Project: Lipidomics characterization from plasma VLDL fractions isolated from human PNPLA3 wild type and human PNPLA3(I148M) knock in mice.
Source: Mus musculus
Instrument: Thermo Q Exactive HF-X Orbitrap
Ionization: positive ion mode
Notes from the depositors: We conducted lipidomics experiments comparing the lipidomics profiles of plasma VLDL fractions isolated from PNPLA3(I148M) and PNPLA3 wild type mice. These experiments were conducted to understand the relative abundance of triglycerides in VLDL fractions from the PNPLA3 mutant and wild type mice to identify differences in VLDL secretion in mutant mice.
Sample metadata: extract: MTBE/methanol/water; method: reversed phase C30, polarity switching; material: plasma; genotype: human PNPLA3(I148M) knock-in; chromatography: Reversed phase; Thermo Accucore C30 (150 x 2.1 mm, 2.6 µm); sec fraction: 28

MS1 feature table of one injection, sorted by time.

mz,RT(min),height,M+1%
353.9362,0.93,9.4e5,-
355.9343,0.93,4.1e5,-
202.1803,1.00,9.6e5,14
313.9963,1.00,2.7e5,-
399.3084,1.00,2.6e5,-
344.2280,1.01,1.1e6,16
305.1571,1.01,1.1e6,-
327.2505,1.01,9.8e5,16
388.2542,1.01,9.8e5,19
283.1752,1.01,7.2e5,-
432.2806,1.01,7.1e5,20
476.3069,1.01,5.2e5,22
349.1834,1.01,4.0e5,-
355.2818,1.01,4.0e5,23
520.3334,1.01,3.2e5,29
371.2769,1.01,3.1e5,29
327.2016,1.01,3.1e5,-
275.1102,1.01,2.9e5,-
201.0735,1.01,2.9e5,-
319.1365,1.01,2.6e5,-
443.3346,1.01,2.6e5,29
393.2098,1.01,2.5e5,-
231.0841,1.01,2.5e5,-
245.0998,1.01,2.5e5,-
341.2662,1.01,2.4e5,-
412.2096,1.01,2.2e5,-
564.3598,1.01,2.0e5,-
457.2774,1.01,1.9e5,-
415.3033,1.01,1.8e5,-
300.2017,1.03,1.1e6,14
212.1494,1.03,9.4e5,10
208.1545,1.03,3.5e5,-
244.1334,1.03,3.4e5,-
215.0891,1.03,2.4e5,-
425.2876,1.03,2.1e5,-
437.2362,1.03,1.9e5,-
255.1065,1.04,3.6e5,-
226.9516,1.04,3.4e5,-
216.9229,1.04,3.0e5,-
231.1202,1.06,5.8e5,-
209.1391,1.06,2.9e5,-
259.1154,1.06,2.3e5,-
245.1357,1.07,3.5e5,-
275.1464,1.07,3.5e5,-
201.1098,1.07,3.4e5,-
323.0950,1.07,3.0e5,-
353.1054,1.07,3.0e5,-
293.0844,1.07,2.6e5,-
383.1159,1.07,2.3e5,-
257.0996,1.07,2.1e5,-
235.0943,1.07,2.0e5,-
296.1705,1.07,1.9e5,-
239.1116,1.08,1.0e6,8
213.1097,1.08,4.0e5,-
240.1806,1.08,3.3e5,-
209.1010,1.08,3.1e5,-
259.1517,1.08,3.1e5,-
229.1048,1.08,1.8e5,-
243.1204,1.10,5.3e5,-
287.1465,1.10,2.8e5,-
251.1254,1.10,2.1e5,-
284.1489,1.10,2.0e5,-
263.1253,1.10,1.8e5,-
301.1622,1.12,2.7e5,-
258.1700,1.12,2.1e5,-
271.1153,1.12,2.1e5,-
285.1309,1.13,3.5e5,-
329.1571,1.13,2.5e5,-
295.1512,1.13,1.9e5,-
253.1413,1.13,1.9e5,-
271.1516,1.15,1.0e6,11
315.1777,1.15,6.9e5,-
252.1806,1.15,5.0e5,-
226.1802,1.15,4.2e5,-
331.2087,1.15,3.3e5,-
269.1360,1.15,2.8e5,-
268.2119,1.15,2.4e5,-
243.1568,1.15,2.2e5,-
325.1621,1.15,2.1e5,-
311.1465,1.15,2.1e5,-
286.2012,1.15,2.1e5,-
216.1596,1.15,2.0e5,-
329.1934,1.15,1.8e5,-
235.1542,1.16,5.3e5,-
203.1214,1.16,3.0e5,-
259.0941,1.16,2.6e5,-
299.1301,1.16,2.6e5,-
302.1961,1.16,2.6e5,-
267.1576,1.16,2.4e5,-
283.1520,1.16,2.4e5,-
299.1261,1.16,2.4e5,-
281.1359,1.16,2.3e5,-
309.2271,1.16,2.2e5,-
210.1701,1.16,2.1e5,-
222.1472,1.16,1.9e5,-
279.1572,1.16,1.8e5,-
340.1366,1.18,5.2e5,-
230.1752,1.18,3.5e5,-
265.1408,1.18,2.7e5,-
202.1439,1.18,2.4e5,-
